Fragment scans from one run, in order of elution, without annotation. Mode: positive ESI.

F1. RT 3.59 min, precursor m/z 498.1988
98.976:5 107.049:100 108.052:8 133.064:13 147.080:7 158.995:18 177.006:19 178.063:6 185.045:23 187.111:13 207.032:5 219.017:5 225.042:8 249.042:5 259.091:12 267.052:5 268.095:85 269.097:7 281.151:8 291.089:23 309.099:14 355.120:17 356.122:4 417.172:7 417.675:4 498.198:11

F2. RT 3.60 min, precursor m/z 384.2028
89.061:8 98.974:17 107.049:100 108.051:10 116.986:11 133.064:7 133.084:7 158.996:21 177.005:21 185.046:12 205.130:7 207.033:14 225.041:14 231.090:7 249.096:9 251.081:10 257.104:8 268.093:17 277.093:7 291.089:22 309.099:15 365.189:11 381.195:13 381.226:12 381.696:24 382.192:15 382.224:19 384.203:92

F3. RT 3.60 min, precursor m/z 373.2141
89.061:30 105.070:17 107.049:100 109.100:15 133.065:15 133.085:23 135.116:30 137.059:49 149.060:52 151.040:22 151.075:20 151.148:14 153.055:24 181.051:13 191.068:15 193.155:19 205.048:19 211.170:20 219.063:20 221.077:24 225.041:20 268.093:15 283.096:19 285.104:15 291.089:13 301.097:13 311.089:16 371.167:20

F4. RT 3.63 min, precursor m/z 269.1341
91.053:6 93.069:5 95.047:5 97.063:6 105.033:5 105.069:5 107.049:16 107.085:7 121.101:6 123.080:9 125.059:10 139.074:5 145.100:7 149.095:9 150.090:20 163.110:4 185.047:7 189.040:4 191.107:8 204.100:8 207.047:4 209.114:9 215.022:5 221.067:4 229.074:6 249.145:28 267.120:14 267.155:100

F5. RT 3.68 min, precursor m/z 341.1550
95.050:10 105.033:90 119.082:10 123.078:10 125.059:13 147.041:8 149.058:29 149.095:11 150.060:8 153.054:14 161.061:8 162.068:16 163.036:9 163.075:61 169.049:9 170.058:10 179.001:19 181.048:100 197.011:27 215.021:56 230.068:18 247.085:10 267.054:12 271.086:8 283.024:9 285.062:31 339.176:71 341.155:28

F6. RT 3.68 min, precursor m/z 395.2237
105.033:40 107.085:11 123.080:11 125.058:17 126.054:10 147.115:12 149.058:29 149.097:11 163.029:11 179.000:15 181.046:50 193.082:23 194.089:13 197.010:24 203.059:10 209.115:13 215.023:33 219.056:10 233.080:11 247.090:17 267.051:29 271.082:12 285.063:50 287.079:12 289.120:14 377.195:13 379.206:18 393.187:100

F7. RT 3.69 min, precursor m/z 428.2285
89.060:5 105.033:6 133.085:7 144.076:2 163.029:2 177.111:3 181.046:4 189.043:2 196.087:2 207.053:5 215.023:2 218.100:3 230.070:2 232.069:10 233.071:6 240.111:3 251.078:7 262.123:2 277.094:4 285.060:3 321.117:2 403.206:3 403.708:2 425.219:24 425.721:22 426.222:7 426.723:2 428.229:100

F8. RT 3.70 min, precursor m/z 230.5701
77.039:9 95.049:12 105.033:86 106.037:7 145.015:6 149.058:31 160.990:25 163.027:9 179.000:51 181.038:5 197.011:72 198.014:5 215.021:100 216.024:11

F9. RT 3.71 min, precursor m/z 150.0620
77.039:19 95.049:22 105.034:100 106.038:8

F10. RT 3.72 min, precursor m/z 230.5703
77.039:8 95.049:13 105.034:82 106.037:8 117.001:4 149.058:29 160.990:23 163.027:10 179.000:42 197.011:74 198.014:7 215.021:100 216.024:8

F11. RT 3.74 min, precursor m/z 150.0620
77.039:24 95.048:26 105.034:100 106.039:8

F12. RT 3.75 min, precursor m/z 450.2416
89.059:5 133.085:4 144.076:2 151.036:1 166.091:1 177.111:4 181.047:2 196.086:1 207.053:2 218.098:2 227.103:1 233.072:2 240.113:2 247.085:1 251.078:3 262.123:2 277.097:3 301.093:2 321.116:2 365.148:1 425.221:3 425.723:1 433.217:1 447.234:22 447.735:14 448.235:5 448.735:1 450.242:100

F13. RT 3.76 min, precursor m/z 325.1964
95.085:3 123.080:3 135.116:2 145.101:3 149.096:3 163.074:2 165.088:3 181.048:8 217.076:2 225.105:2 229.073:4 237.078:2 239.092:7 247.083:8 255.086:5 257.103:12 265.074:2 273.099:10 275.116:6 283.082:12 284.088:4 301.094:30 302.097:6 305.169:3 319.105:5 323.145:20 323.180:32 325.196:100

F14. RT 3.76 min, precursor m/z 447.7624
89.060:100 133.086:90 144.076:33 151.075:20 163.109:21 177.111:62 181.047:27 183.077:22 196.085:25 218.097:42 233.073:46 240.107:30 247.083:43 249.146:19 251.078:47 259.111:39 267.118:35 277.096:47 283.086:28 284.133:19 301.094:70 303.104:23 319.101:21 321.121:28 425.220:46 433.219:23 445.232:48 446.236:22

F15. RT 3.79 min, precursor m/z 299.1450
81.069:22 95.084:13 105.032:22 105.069:14 107.049:20 107.085:22 111.080:20 125.059:16 133.100:22 137.095:16 161.095:12 163.111:19 185.047:14 211.064:20 217.074:17 223.131:17 229.074:70 237.081:13 239.091:13 247.083:100 248.085:17 255.089:19 257.063:15 257.102:33 259.090:12 273.096:33 283.083:37 299.144:82

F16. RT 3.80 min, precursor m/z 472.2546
89.060:3 133.085:4 144.077:2 166.090:1 177.111:3 181.047:2 207.051:2 215.128:2 218.098:2 233.070:2 240.109:1 243.089:1 251.079:2 259.085:1 261.104:2 265.140:2 267.118:2 269.101:1 272.182:2 275.078:1 277.093:3 301.094:4 447.228:1 447.733:1 469.247:20 469.747:14 470.248:5 472.255:100

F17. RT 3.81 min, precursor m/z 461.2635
89.060:100 107.048:13 124.079:13 133.085:80 144.076:13 149.058:12 166.088:11 177.112:48 181.046:14 221.133:14 233.076:48 234.081:14 245.068:21 249.109:15 249.148:12 251.121:13 251.159:23 257.069:13 261.105:19 263.082:22 275.081:15 289.102:14 301.098:26 305.088:11 447.229:11 458.238:15 459.218:17 459.257:21

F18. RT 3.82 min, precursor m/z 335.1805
105.033:2 119.087:1 123.081:1 137.058:2 149.059:3 150.060:2 151.073:2 167.069:1 215.057:1 221.077:12 229.074:1 235.092:5 243.088:1 247.081:2 249.146:1 251.073:2 251.124:6 259.082:1 259.154:1 261.101:1 263.086:3 277.099:2 317.170:4 319.185:2 333.061:5 333.130:3 333.163:8 335.181:100

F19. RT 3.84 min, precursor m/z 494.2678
89.060:2 133.085:4 144.076:2 151.037:1 166.089:1 177.111:2 181.048:1 207.054:1 218.097:1 221.138:1 233.067:1 251.080:1 263.078:1 265.140:1 267.155:1 275.079:1 277.094:1 283.150:1 301.096:1 311.077:1 469.248:1 469.748:1 491.258:14 491.760:9 492.262:4 492.762:1 494.268:100

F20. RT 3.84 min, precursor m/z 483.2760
89.059:76 102.069:13 124.080:11 133.085:82 139.074:7 144.076:22 166.088:19 177.111:52 181.048:11 193.080:8 221.136:15 247.084:7 249.146:7 257.070:8 263.081:14 265.141:9 275.079:15 275.122:8 283.114:9 285.102:9 301.095:11 305.157:8 375.192:8 385.048:13 463.236:13 465.242:8 480.254:21 481.241:100

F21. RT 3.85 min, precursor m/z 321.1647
91.053:3 95.048:3 99.044:3 105.035:3 105.068:3 107.083:3 123.042:3 123.079:3 125.059:3 135.081:5 137.056:3 149.060:4 162.064:3 167.067:3 177.087:3 191.078:3 202.104:3 207.060:3 207.096:7 231.091:3 247.085:3 257.066:5 265.137:3 275.079:3 305.167:6 319.149:27 319.193:3 321.164:100

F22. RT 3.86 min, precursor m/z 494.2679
89.060:6 107.085:1 133.085:8 144.076:2 174.071:1 177.111:3 181.047:1 221.140:1 233.074:2 249.144:2 251.078:2 251.124:1 261.104:1 263.122:1 265.105:1 265.139:3 267.156:4 277.094:2 285.099:1 311.081:3 321.119:2 333.060:1 385.047:1 475.253:1 491.260:16 491.761:11 492.262:6 494.268:100

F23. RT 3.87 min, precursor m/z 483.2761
89.060:28 133.084:25 139.075:8 156.074:7 165.091:6 177.111:15 179.071:6 181.047:9 185.075:6 211.133:7 261.108:6 267.086:6 267.153:6 277.138:8 301.090:6 305.129:6 311.079:13 327.114:6 327.143:8 385.042:13 463.228:10 465.242:11 466.243:6 467.198:6 480.225:11 480.262:27 481.240:96 481.272:100

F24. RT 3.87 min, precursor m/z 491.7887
89.058:22 102.067:18 107.049:11 125.094:11 133.066:8 133.084:30 139.074:7 144.077:10 177.111:22 181.047:15 249.143:11 265.138:14 267.121:8 267.155:17 268.157:7 277.098:10 279.117:9 279.152:8 281.168:10 303.139:92 304.141:11 305.140:7 311.075:18 333.059:7 385.043:13 489.175:7 489.261:100 490.269:27

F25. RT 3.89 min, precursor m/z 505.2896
89.060:70 107.048:16 133.085:100 134.090:8 144.076:34 155.104:10 163.073:8 166.087:11 177.110:52 181.047:19 187.112:8 221.134:23 233.077:12 249.145:9 265.140:21 267.154:18 277.102:21 277.136:9 279.080:10 283.087:9 283.172:8 305.130:9 311.078:9 355.119:9 383.169:8 489.246:8 503.198:12 503.244:20

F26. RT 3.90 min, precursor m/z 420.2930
60.047:18 97.099:14 99.080:16 107.048:25 109.101:33 125.095:15 139.112:13 142.121:42 155.105:42 160.131:45 161.059:13 161.095:12 167.069:15 173.116:34 181.048:28 189.111:18 196.131:47 221.078:21 227.124:12 229.141:100 230.144:16 233.076:13 288.177:16 301.095:13 403.203:14 405.186:16 418.234:15 420.293:56

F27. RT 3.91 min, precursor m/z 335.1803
105.033:1 107.048:12 108.051:1 133.063:1 149.060:2 150.061:1 169.058:2 173.094:1 177.085:1 178.064:6 181.049:2 187.070:1 196.073:2 197.012:1 205.048:1 207.030:5 215.023:2 223.061:3 225.041:4 231.065:1 235.088:1 249.076:2 267.087:1 285.060:1 317.170:1 333.128:2 333.165:6 335.180:100

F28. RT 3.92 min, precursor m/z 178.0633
77.039:5 79.055:5 82.980:5 95.049:9 105.044:10 105.069:4 107.049:100 108.052:5 141.021:5 163.006:9

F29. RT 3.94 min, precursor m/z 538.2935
89.059:2 133.085:4 144.076:1 166.089:1 177.111:3 181.047:2 225.107:2 259.083:1 267.153:1 277.093:2 281.167:1 283.082:3 295.151:1 301.095:3 309.166:1 317.089:2 323.146:1 333.127:1 335.178:2 337.102:4 337.158:1 339.109:1 339.153:4 477.241:1 535.284:13 535.784:5 536.288:4 538.294:100

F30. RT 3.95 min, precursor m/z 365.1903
107.050:3 123.080:2 165.090:1 167.068:1 181.048:2 241.073:2 249.106:4 249.146:2 251.080:2 255.091:3 259.083:4 273.099:4 277.094:5 281.065:5 299.078:10 303.154:2 305.059:2 307.147:3 317.089:14 318.092:2 323.069:2 335.178:2 347.180:10 348.190:2 349.197:12 363.177:26 363.210:36 365.191:100

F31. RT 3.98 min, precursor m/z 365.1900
123.079:3 145.100:2 149.094:3 163.073:2 181.079:2 195.097:3 221.077:2 241.073:3 243.089:2 249.109:2 251.120:2 255.090:5 259.084:5 273.100:4 277.096:6 281.069:5 299.077:13 303.151:2 305.132:3 307.149:3 317.089:18 323.072:2 347.181:9 349.195:15 350.196:2 363.175:32 363.211:43 365.190:100

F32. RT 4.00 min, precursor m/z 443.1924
95.085:11 107.084:10 123.081:10 126.054:12 149.059:12 151.039:13 151.074:10 165.090:11 201.039:10 215.024:13 219.054:10 225.074:14 225.107:10 233.079:23 241.074:27 243.091:16 245.068:11 247.082:18 259.083:45 261.099:27 275.080:10 277.093:80 385.188:11 401.180:10 440.232:30 440.255:27 441.208:100 441.238:82

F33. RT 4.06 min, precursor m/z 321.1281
91.053:5 93.070:5 95.050:5 95.085:6 97.063:5 102.967:7 107.048:15 109.064:5 123.043:8 133.100:5 135.080:6 137.057:5 145.102:7 147.078:5 149.059:4 189.050:4 205.087:5 217.075:5 249.145:6 251.088:5 259.092:14 273.097:4 285.096:4 291.153:8 305.170:32 319.121:12 319.147:29 321.130:100

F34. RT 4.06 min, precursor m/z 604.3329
89.060:10 107.048:3 124.081:2 133.085:14 144.075:4 151.036:2 155.102:2 177.112:4 181.047:3 289.139:3 291.122:2 291.153:5 293.134:4 317.128:2 323.176:3 335.181:5 337.105:7 346.253:2 349.194:3 351.174:2 351.210:2 361.149:2 365.130:3 501.180:2 601.269:2 601.325:8 601.825:4 604.333:100

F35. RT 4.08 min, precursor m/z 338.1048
95.085:27 98.975:15 107.049:53 119.083:14 121.063:13 121.100:13 133.100:15 138.064:12 147.078:18 149.057:14 151.075:14 158.994:12 161.060:12 161.093:17 167.105:13 177.006:19 201.006:12 207.060:15 217.075:17 231.052:12 233.067:13 249.027:12 279.154:18 294.913:15 319.186:18 335.181:54 336.183:100 338.106:41

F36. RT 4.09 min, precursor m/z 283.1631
93.069:7 95.048:7 95.084:9 97.064:7 105.045:8 107.048:100 107.084:7 109.064:10 125.058:6 129.069:6 131.086:7 133.065:12 133.100:11 141.020:6 147.078:8 159.114:6 201.041:9 210.149:6 217.076:6 221.109:6 227.052:6 228.157:8 239.060:9 263.208:24 264.207:10 265.139:16 281.170:11 281.220:20

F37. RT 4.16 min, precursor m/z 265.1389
91.053:16 93.069:16 105.068:25 107.049:33 131.084:18 133.100:22 137.055:21 145.100:20 149.094:17 159.029:15 171.028:17 178.156:26 183.031:21 187.025:18 203.056:15 209.047:17 215.020:20 217.049:15 217.073:19 221.053:16 229.072:18 231.089:24 239.055:17 247.082:26 249.142:54 257.102:16 263.124:21 265.140:100

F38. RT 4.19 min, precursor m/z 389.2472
101.058:1 107.048:1 111.044:1 125.095:2 137.057:1 153.089:1 167.070:2 171.098:1 181.048:1 185.078:1 203.089:1 215.064:1 227.126:3 235.090:2 245.136:1 247.078:2 259.078:1 265.079:1 277.081:1 277.107:1 305.078:1 319.093:1 333.163:1 373.192:1 387.176:2 387.233:3 387.267:3 389.248:100

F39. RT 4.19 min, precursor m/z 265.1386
91.054:22 93.069:18 97.063:21 105.067:29 107.050:19 107.085:23 109.099:20 127.007:18 137.058:20 145.099:23 147.082:19 147.117:20 149.096:21 178.157:80 178.998:28 187.057:19 197.012:20 209.048:21 215.020:27 215.055:20 217.070:19 221.102:20 229.074:18 235.086:18 245.069:22 247.084:22 249.143:77 265.138:100

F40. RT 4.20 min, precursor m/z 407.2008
107.085:4 109.063:2 123.080:2 125.059:2 125.093:2 161.061:2 165.090:2 167.067:2 195.098:2 209.074:2 233.110:2 247.087:2 251.122:12 252.126:3 257.043:5 263.080:2 265.101:2 265.138:2 317.170:2 349.191:2 387.171:3 389.191:7 390.193:2 391.205:2 405.108:2 405.185:32 405.221:26 407.201:100

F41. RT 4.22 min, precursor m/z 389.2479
95.085:1 109.100:2 123.079:2 135.081:1 137.059:2 139.073:2 151.070:2 153.089:2 167.072:2 181.048:3 189.106:2 193.082:1 217.079:2 235.090:3 247.084:3 251.122:4 253.077:2 259.083:2 261.105:2 271.086:2 283.125:1 289.093:3 333.164:4 373.198:3 387.174:5 387.233:18 387.266:7 389.248:100

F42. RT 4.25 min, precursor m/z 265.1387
81.069:17 91.054:18 93.070:24 97.065:16 105.068:32 107.086:25 109.101:17 119.086:20 133.101:26 137.094:22 143.081:22 145.099:20 171.031:16 181.049:21 189.046:22 197.015:20 197.050:20 201.040:23 215.020:29 217.075:18 227.055:18 231.060:18 243.088:17 245.068:25 247.080:16 249.140:57 259.085:19 265.140:100

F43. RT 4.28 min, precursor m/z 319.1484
95.085:9 105.035:9 105.069:8 107.085:15 109.065:8 123.040:12 127.109:8 131.002:11 135.079:10 137.058:16 149.058:13 151.070:9 177.049:8 179.068:8 185.060:8 201.052:10 203.020:12 203.065:100 204.069:11 209.076:8 217.079:11 243.087:11 245.072:18 257.065:9 259.084:10 261.102:11 317.132:25 319.149:77

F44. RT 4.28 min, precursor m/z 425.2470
95.048:3 111.079:4 123.041:4 125.057:4 125.095:5 139.075:4 157.083:3 167.067:5 175.096:4 177.090:3 197.076:3 209.078:4 213.111:4 225.107:4 231.121:4 245.065:4 253.103:6 263.075:3 267.118:6 307.147:4 351.209:8 381.159:3 405.183:4 405.224:5 407.203:3 422.217:8 423.231:67 425.247:100

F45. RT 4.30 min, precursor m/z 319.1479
95.086:14 105.033:13 123.040:9 123.080:8 133.100:9 135.077:7 137.055:7 149.060:18 150.062:9 159.078:6 165.089:7 189.042:9 203.066:100 204.071:12 205.082:6 211.076:7 217.078:9 231.094:9 237.092:6 241.072:6 245.076:17 247.071:7 263.078:7 277.093:7 299.114:8 317.135:12 317.168:14 319.150:35

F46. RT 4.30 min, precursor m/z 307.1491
91.054:9 95.086:9 105.069:10 107.085:12 109.063:10 109.100:12 121.065:11 121.099:11 123.070:14 125.094:10 135.077:14 136.074:14 137.092:8 139.075:8 145.100:14 149.094:13 159.113:10 215.021:9 217.077:13 229.072:9 231.049:9 262.215:18 290.209:100 291.183:10 291.211:27 305.136:15 305.165:24 307.148:69

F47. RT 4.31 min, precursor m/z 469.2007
123.079:3 125.094:3 151.073:3 163.111:3 165.091:4 167.067:7 209.114:3 227.126:7 245.066:3 249.102:4 251.122:9 263.081:3 265.136:3 267.116:4 287.078:3 287.105:5 301.094:4 325.158:4 351.172:7 367.175:3 409.215:5 425.208:4 449.247:12 450.249:4 466.246:16 466.280:9 467.258:72 469.200:100

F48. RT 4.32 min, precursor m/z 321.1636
81.070:6 93.069:5 95.048:6 95.085:11 98.974:9 107.048:13 109.064:5 119.085:7 121.065:10 121.102:7 123.077:7 133.028:6 149.092:8 153.091:5 159.077:6 163.075:9 189.092:5 195.099:5 203.066:33 217.037:6 217.081:6 231.051:6 245.071:12 271.087:6 275.125:5 305.169:9 319.148:27 321.164:100

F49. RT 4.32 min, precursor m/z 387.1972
105.070:25 107.087:68 111.081:49 123.080:39 125.058:46 125.095:38 131.084:28 135.078:26 137.094:31 139.074:27 143.073:40 157.084:42 167.068:39 175.095:36 179.065:24 189.113:32 195.098:25 207.099:26 213.108:38 227.054:29 229.075:33 231.051:45 245.066:34 247.131:25 249.065:30 263.077:31 385.217:100 385.285:30

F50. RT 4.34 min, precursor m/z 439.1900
153.087:4 195.062:4 209.077:4 227.056:3 231.050:5 245.068:5 249.062:5 263.079:6 287.079:3 419.239:3 419.274:5 436.234:33 437.246:74 437.283:62 439.191:100

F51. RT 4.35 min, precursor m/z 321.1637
95.085:8 107.050:7 107.086:6 109.100:8 121.103:11 135.078:9 145.100:7 149.094:10 151.036:7 151.113:6 199.062:6 203.059:9 217.072:8 224.090:6 231.051:11 233.070:7 245.067:16 255.086:7 257.120:7 261.113:6 273.099:14 275.132:8 291.109:11 305.172:8 319.104:8 319.149:25 319.184:18 321.165:100

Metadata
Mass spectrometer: impact
Study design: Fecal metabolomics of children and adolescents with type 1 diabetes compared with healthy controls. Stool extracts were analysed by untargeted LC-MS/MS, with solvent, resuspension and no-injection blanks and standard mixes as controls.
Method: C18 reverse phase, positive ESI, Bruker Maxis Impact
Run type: blank
Data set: SEED Grants - - Fecal
Repository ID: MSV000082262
